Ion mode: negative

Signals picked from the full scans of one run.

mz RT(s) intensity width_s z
165.900 54 9.2e1 5 -
241.889 54 7.4e1 5 -
103.915 54 3.1e1 4 -
243.888 55 4.1e2 5 -
245.886 55 2.0e2 4 -
199.894 55 1.5e2 4 -
257.883 55 1.3e2 6 -
195.898 55 1.1e2 4 -
159.883 55 4.8e1 5 -
566.138 56 1.4e3 3 -
133.006 58 4.6e2 8 -
114.998 58 2.9e2 12 -
216.969 58 6.3e1 7 -
735.875 58 5.7e1 5 -
302.941 58 4.6e1 10 -
394.905 58 4.4e1 11 -
348.930 58 3.4e1 9 -
214.895 59 1.4e2 13 -
360.893 59 1.3e2 9 -
210.897 59 1.2e2 13 -
196.964 59 1.1e2 9 -
492.807 59 5.6e1 6 -
344.923 59 4.5e1 7 -
391.902 59 3.8e1 11 -
253.917 59 3.5e1 8 -
240.853 59 3.1e1 16 -
100.963 60 2.2e2 15 -
218.898 60 9.3e1 13 -
491.810 60 5.0e1 6 -
388.900 60 3.5e1 8 -
212.895 61 8.2e1 13 -
450.820 61 7.1e1 12 -
452.818 61 5.2e1 11 -
397.777 61 4.9e1 4 -
258.885 61 4.2e1 13 -
485.781 61 4.1e1 7 -
216.972 62 4.5e1 8 -
406.771 63 1.2e2 12 -
215.896 63 9.4e1 12 -
246.926 63 3.5e1 8 -
340.850 63 3.3e1 8 -
402.772 64 1.7e2 12 -
398.773 64 7.7e1 11 -
399.770 64 7.0e1 7 -
550.824 64 3.6e1 6 -
144.890 64 3.2e1 66 -
216.896 65 1.9e2 13 -
404.769 65 1.5e2 7 -
400.771 65 1.5e2 12 -
403.771 65 1.5e2 12 -
439.027 65 8.8e1 7 -
380.858 65 6.2e1 6 -
146.892 65 4.4e1 21 -
484.784 65 4.1e1 7 -
436.022 66 1.9e3 12 -
213.896 66 1.4e2 13 -
322.944 66 1.1e2 10 -
405.771 66 1.0e2 14 -
324.940 66 5.8e1 11 -
447.818 66 4.8e1 11 -
407.777 66 4.3e1 11 -
334.815 66 3.5e1 7 -
752.834 66 3.3e1 6 -
401.770 67 8.9e1 13 -
408.773 67 7.7e1 13 -
378.860 67 7.3e1 12 -
444.817 67 5.4e1 6 -
815.886 67 3.0e1 10 -
503.145 68 6.4e1 6 -
491.946 69 3.2e1 8 -
303.770 72 4.9e1 19 -
302.779 73 4.8e1 11 -
250.935 74 5.0e1 16 -
301.780 74 3.4e1 7 -
247.930 76 3.2e1 7 -
422.006 77 1.6e3 6 -
424.010 77 3.7e2 5 -
308.775 77 4.6e1 10 -
304.775 78 7.2e1 18 -
337.066 80 5.2e1 4 -
246.925 80 4.9e1 6 -
247.928 83 3.7e1 8 -
307.771 84 4.2e1 16 -
250.933 85 6.5e1 41 -
459.771 85 5.1e1 10 -
461.772 86 9.1e1 7 -
306.067 86 7.5e1 5 -
246.928 86 6.2e1 34 -
406.937 86 5.4e1 11 -
546.811 86 4.0e1 7 -
552.801 86 3.3e1 8 -
111.004 87 1.5e2 6 -
318.889 87 1.4e2 5 -
191.011 87 1.2e2 4 -
458.779 87 1.1e2 7 -
460.777 87 9.6e1 5 -
312.893 87 8.4e1 6 -
315.887 87 8.3e1 6 -
404.931 87 8.2e1 9 -
248.930 87 7.4e1 51 -
464.780 87 6.8e1 6 -
466.778 87 5.3e1 7 -
683.962 88 2.3e2 5 -
1120.995 88 1.4e2 3 -
685.967 88 1.3e2 5 -
811.845 88 3.8e1 8 -
314.886 88 3.5e1 7 -
437.036 89 2.2e3 4 -
438.027 89 2.2e3 4 -
436.532 89 1.6e3 4 -
436.672 89 1.3e3 4 -
436.356 89 9.3e2 4 1
928.980 89 7.8e2 3 -
372.028 89 6.5e2 4 -
930.976 89 6.0e2 3 -
1366.016 89 5.9e2 4 -
563.902 89 4.0e2 3 1
561.904 89 2.9e2 4 -
911.015 89 2.7e2 4 -
560.904 89 2.3e2 5 -
562.902 89 2.2e2 4 -
493.943 89 1.9e2 5 -
557.903 89 1.9e2 6 -
537.948 89 1.3e2 5 -
530.944 89 1.1e2 6 -
421.001 89 7.7e1 4 -
637.843 89 6.0e1 7 -
491.946 90 3.5e2 6 -
639.856 90 1.2e2 4 -
530.949 90 1.1e2 9 -
122.964 90 9.4e1 9 -
637.824 90 6.2e1 7 -
301.772 91 3.9e1 12 -
316.802 95 7.5e1 8 -
260.884 96 1.9e2 6 -
574.855 96 1.7e2 7 -
154.958 96 1.0e2 7 -
576.847 96 1.0e2 7 -
161.886 96 9.8e1 74 -
158.886 96 9.2e1 629 -
262.886 96 8.6e1 7 -
170.914 96 8.5e1 8 -
302.776 96 7.6e1 28 -
172.909 96 7.1e1 7 -
445.927 96 7.1e1 7 -
240.866 96 7.0e1 5 -
305.773 96 6.4e1 49 -
307.773 96 5.6e1 27 -
308.774 96 5.3e1 16 -
416.858 96 5.1e1 8 -
314.801 96 4.9e1 6 -
578.845 96 4.5e1 5 -
598.728 96 3.7e1 8 -
456.852 96 3.6e1 6 -
300.773 96 3.5e1 11 -
402.930 97 6.5e2 7 1
690.861 97 3.5e2 7 1
515.928 97 3.3e2 6 -
286.924 97 2.9e2 7 -
114.998 97 2.2e2 7 -
162.886 97 2.0e2 634 -
242.935 97 1.5e2 7 -
160.885 97 1.4e2 421 -
258.882 97 1.3e2 10 -
257.885 97 1.2e2 7 -
156.888 97 1.1e2 618 -
694.854 97 1.0e2 7 -
572.852 97 8.8e1 5 -
259.884 97 8.2e1 7 -
432.811 97 7.9e1 7 1
198.946 97 7.3e1 7 -
430.807 97 7.0e1 7 -
306.774 97 6.7e1 38 -
244.930 97 6.5e1 7 -
242.867 97 6.2e1 6 -
355.935 97 5.6e1 6 -
395.926 97 5.3e1 5 -
862.775 97 4.1e1 5 -
156.953 97 3.7e1 6 -
418.856 97 3.7e1 5 -
403.768 97 3.3e1 8 -
200.940 97 3.3e1 5 -
288.922 98 1.2e2 6 -
159.887 98 1.2e2 411 -
164.887 98 1.1e2 209 -
254.885 98 1.0e2 6 -
284.924 98 8.3e1 7 -
256.883 98 7.9e1 6 -
310.788 98 6.1e1 8 -
458.851 98 5.4e1 5 -
246.929 98 4.8e1 36 -
460.849 98 4.7e1 8 -
574.689 98 4.1e1 8 -
404.773 98 3.8e1 8 -
196.943 98 3.6e1 7 -
400.766 98 3.1e1 8 -
429.817 99 6.6e1 11 -
688.858 99 5.7e1 5 -
441.933 99 3.2e1 7 -
428.814 100 5.4e1 6 -
620.859 100 5.0e1 8 -
604.736 100 4.4e1 4 -
246.845 100 3.5e1 11 -
476.698 100 3.5e1 6 -
427.831 100 3.2e1 6 -
303.775 106 4.5e1 17 -
436.025 108 2.6e2 4 -
300.777 113 3.3e1 7 -
246.849 114 3.0e1 8 -
302.773 115 6.7e1 18 -
450.038 118 1.6e3 5 1
505.960 118 8.8e1 4 -
306.776 119 6.9e1 21 -
362.716 119 3.2e1 6 -
130.082 121 3.5e1 6 -
310.774 122 3.8e1 32 -
250.933 123 5.0e1 40 -
299.778 123 3.0e1 47 -
304.775 125 7.8e1 43 -
303.773 128 3.7e1 9 -
307.775 129 4.6e1 27 -
240.853 129 3.2e1 8 -
242.846 132 3.1e1 7 -
305.770 134 4.8e1 13 -
444.672 135 3.0e1 8 -
250.936 136 3.7e1 6 -
306.773 138 6.9e1 24 -
362.710 138 3.4e1 20 -
360.712 140 3.3e1 13 -
308.773 142 6.3e1 6 -
301.774 143 4.7e1 31 -
307.773 144 3.9e1 13 -
240.853 144 3.2e1 16 -
302.776 145 7.2e1 41 -
300.781 145 4.2e1 26 -
310.776 145 3.6e1 12 -
305.774 147 6.3e1 32 -
146.893 151 4.0e1 62 -
463.029 152 1.5e3 4 -
479.022 152 3.8e2 7 -
477.011 153 4.5e2 7 1
492.999 153 4.6e1 9 -
246.927 153 3.7e1 24 -
248.929 157 4.1e1 26 -
146.891 161 3.6e1 5 -
250.933 164 4.1e1 15 -
300.785 164 3.9e1 11 -
240.858 164 3.6e1 10 -
161.886 165 8.9e1 86 -
362.714 165 3.7e1 13 -
310.766 167 3.5e1 9 -
144.890 168 3.7e1 80 -
478.069 169 1.5e3 4 -
304.772 169 7.5e1 32 -
310.777 171 3.4e1 9 -
299.776 171 3.2e1 21 -
301.773 173 3.9e1 29 -
307.773 175 4.9e1 20 -
250.935 175 3.7e1 5 -
298.784 175 3.1e1 33 -
310.772 178 3.4e1 12 -
364.707 178 3.4e1 14 -
308.775 179 5.5e1 31 -
146.893 179 4.0e1 34 -
300.778 181 4.3e1 19 -
246.926 183 4.0e1 28 -
529.687 183 3.1e1 12 -
298.785 187 3.7e1 7 -
363.714 187 3.3e1 28 -
296.781 187 3.2e1 6 -
285.049 189 3.7e2 3 -
308.769 191 6.0e1 21 -
301.778 192 4.1e1 33 -
304.774 193 7.4e1 6 -
362.709 194 3.7e1 15 -
303.776 196 3.8e1 8 -
250.933 196 3.7e1 34 -
240.857 197 3.4e1 31 -
300.779 198 5.4e1 8 -
303.771 198 4.8e1 8 -
308.772 199 5.8e1 14 -
492.081 201 3.4e3 4 1
594.005 201 1.1e2 3 -
448.042 202 8.2e2 4 -
449.672 202 3.6e1 9 -
303.774 205 3.8e1 13 -
306.773 206 6.9e1 56 -
300.774 206 4.2e1 7 -
301.773 207 3.5e1 9 -
298.781 207 3.0e1 24 -
146.890 208 3.7e1 35 -
248.927 210 3.8e1 22 -
362.712 210 3.8e1 9 -
755.177 211 3.8e2 4 -
303.778 211 4.2e1 31 -
304.775 213 8.1e1 37 -
308.772 214 5.1e1 12 -
307.772 214 5.0e1 33 -
300.778 214 4.4e1 23 -
250.936 217 3.4e1 10 -
608.943 218 1.4e2 4 -
526.985 218 1.1e2 4 -
246.928 220 3.4e1 44 -
250.932 221 3.4e1 19 -
739.182 222 6.6e3 3 1
841.107 222 4.7e2 3 -
795.105 222 2.8e2 4 -
742.573 222 4.1e1 7 -
161.886 225 8.8e1 12 -
310.773 227 3.6e1 29 -
248.932 229 3.7e1 19 -
362.705 229 3.4e1 11 -
299.778 229 3.3e1 6 -
301.772 230 3.8e1 15 -
231.058 232 4.7e2 4 -
306.773 232 6.6e1 44 -
307.774 233 5.0e1 46 -
481.041 234 1.7e2 4 -
509.036 234 9.1e1 4 -
305.773 241 6.6e1 100 -
308.770 241 5.7e1 16 -
300.782 241 4.7e1 12 -
308.777 247 5.7e1 6 -
240.857 247 3.6e1 10 -
146.893 248 4.3e1 74 -
144.890 248 3.2e1 32 -
302.775 249 7.8e1 89 -
593.127 254 3.6e3 4 1
695.053 254 3.2e2 4 -
739.024 254 2.3e2 5 -
737.012 254 1.8e2 4 -
741.041 254 1.7e2 4 -
697.048 254 1.7e2 4 -
735.018 254 8.6e1 4 -
734.037 254 6.4e1 3 -
308.770 254 5.0e1 18 -
248.928 254 4.4e1 31 -
310.770 255 3.2e1 5 -
240.859 256 3.6e1 9 -
303.774 257 4.7e1 30 -
300.778 258 4.0e1 9 -
301.777 259 3.7e1 12 -
270.858 264 3.1e1 20 -
310.775 266 3.0e1 9 -
302.777 267 6.3e1 18 -
310.771 267 4.0e1 9 -
305.773 269 5.3e1 7 -
308.772 270 5.4e1 24 -
303.778 271 5.1e1 10 -
300.776 271 4.9e1 9 -
298.778 271 3.1e1 17 -
362.717 272 3.4e1 6 -
360.706 272 3.0e1 11 -
250.934 273 3.3e1 45 -
577.133 274 1.5e4 3 1
679.059 274 9.8e2 3 1
723.025 274 6.2e2 3 -
725.045 274 5.4e2 3 -
721.023 274 5.3e2 4 1
720.024 274 4.4e2 4 -
717.026 274 3.6e2 3 -
677.054 274 1.8e2 3 -
240.857 276 4.1e1 50 -
364.715 276 3.1e1 12 -
143.891 278 3.4e1 8 -
300.781 279 4.6e1 7 -
302.774 282 7.4e1 32 -
305.775 283 5.8e1 49 -
362.712 285 3.8e1 11 -
389.110 286 1.1e2 7 1
310.773 287 4.1e1 11 -
250.938 289 3.4e1 4 -
735.047 291 4.4e2 4 -
224.057 291 1.9e2 4 1
588.902 291 1.6e2 4 -
590.899 291 1.1e2 5 -
836.964 291 9.8e1 3 -
396.997 291 9.1e1 4 -
483.971 291 8.9e1 4 -
438.980 291 4.3e1 6 -
481.957 291 3.3e1 6 -
236.997 291 3.2e1 6 -
164.040 292 6.2e1 4 -
442.975 292 5.5e1 6 -
353.004 293 3.1e1 6 -
133.008 296 1.2e2 6 -
246.926 297 3.4e1 40 -
250.935 298 3.2e1 6 -
304.775 301 7.8e1 58 -
299.776 305 3.2e1 14 -
306.773 307 6.7e1 32 -
302.776 307 6.1e1 26 -
142.891 307 3.0e1 27 -
301.776 308 3.7e1 31 -
300.779 308 3.7e1 9 -
303.777 310 4.6e1 14 -
308.771 311 5.2e1 17 -
244.850 311 3.3e1 20 -
307.775 314 5.3e1 14 -
270.852 314 3.3e1 47 -
